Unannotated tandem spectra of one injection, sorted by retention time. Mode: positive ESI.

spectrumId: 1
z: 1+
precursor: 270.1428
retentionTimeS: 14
ions:
  80.948: 15
  82.945: 39
  96.922: 17
  104.993: 100
  116.993: 21
  135.003: 21
  165.014: 18
  180.111: 12
  203.053: 15
  270.143: 16

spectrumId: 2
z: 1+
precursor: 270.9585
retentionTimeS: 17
ions:
  80.948: 66
  82.945: 20
  96.922: 20
  104.993: 61
  116.993: 11
  135.003: 100
  165.014: 11
  213.000: 10
  214.007: 20
  234.982: 15

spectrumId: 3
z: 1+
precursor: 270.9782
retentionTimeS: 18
ions:
  80.948: 42
  82.945: 14
  96.922: 12
  104.993: 30
  116.993: 6
  135.003: 100
  203.053: 5
  213.000: 5
  214.007: 11
  234.982: 9

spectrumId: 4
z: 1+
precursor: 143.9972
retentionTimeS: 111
ions:
  72.081: 4
  84.960: 100
  100.112: 22
  102.970: 14
  114.115: 14
  120.024: 2
  120.981: 4
  121.966: 4
  122.019: 3
  125.987: 2

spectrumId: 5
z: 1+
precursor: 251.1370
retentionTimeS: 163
ions:
  59.050: 16
  80.948: 3
  191.105: 100
  192.108: 13

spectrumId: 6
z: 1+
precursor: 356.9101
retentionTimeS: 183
ions:
  89.060: 8
  90.977: 100
  119.870: 6
  217.040: 5
  220.935: 68
  221.939: 7
  243.877: 6
  243.928: 6
  261.276: 8
  288.923: 18

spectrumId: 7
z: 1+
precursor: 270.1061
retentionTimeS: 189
ions:
  80.948: 5
  84.960: 7
  91.890: 18
  126.128: 4
  135.003: 7
  147.879: 4
  168.030: 4
  179.884: 4
  209.115: 21
  270.106: 100

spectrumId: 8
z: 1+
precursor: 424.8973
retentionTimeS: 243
ions:
  66.060: 4
  80.948: 5
  90.977: 100
  101.060: 12
  169.027: 4
  211.219: 4
  220.935: 64
  269.996: 4
  288.922: 30
  371.819: 4

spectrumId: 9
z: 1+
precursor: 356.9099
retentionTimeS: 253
ions:
  80.948: 4
  90.977: 100
  91.860: 2
  106.907: 2
  214.837: 2
  220.935: 58
  288.922: 28
  296.096: 3

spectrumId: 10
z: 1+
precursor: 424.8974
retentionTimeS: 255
ions:
  55.958: 3
  90.977: 100
  131.175: 4
  159.170: 4
  220.935: 59
  288.922: 29
  303.837: 4
  328.257: 4
  360.708: 4
  388.035: 4

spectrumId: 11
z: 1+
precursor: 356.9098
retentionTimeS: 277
ions:
  80.948: 7
  90.977: 100
  150.906: 3
  177.935: 3
  220.226: 3
  220.935: 64
  221.939: 3
  275.037: 3
  277.137: 3
  288.922: 23

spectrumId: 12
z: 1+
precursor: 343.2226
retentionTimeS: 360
ions:
  64.978: 7
  80.948: 26
  90.977: 29
  105.034: 11
  140.069: 9
  152.852: 9
  157.013: 8
  163.076: 14
  303.241: 7
  343.223: 100

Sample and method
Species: Homo sapiens
Mass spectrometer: Q Exactive
Material: serum
Title: U19 T1000 Serum Untargeted Metabolomics
Tags: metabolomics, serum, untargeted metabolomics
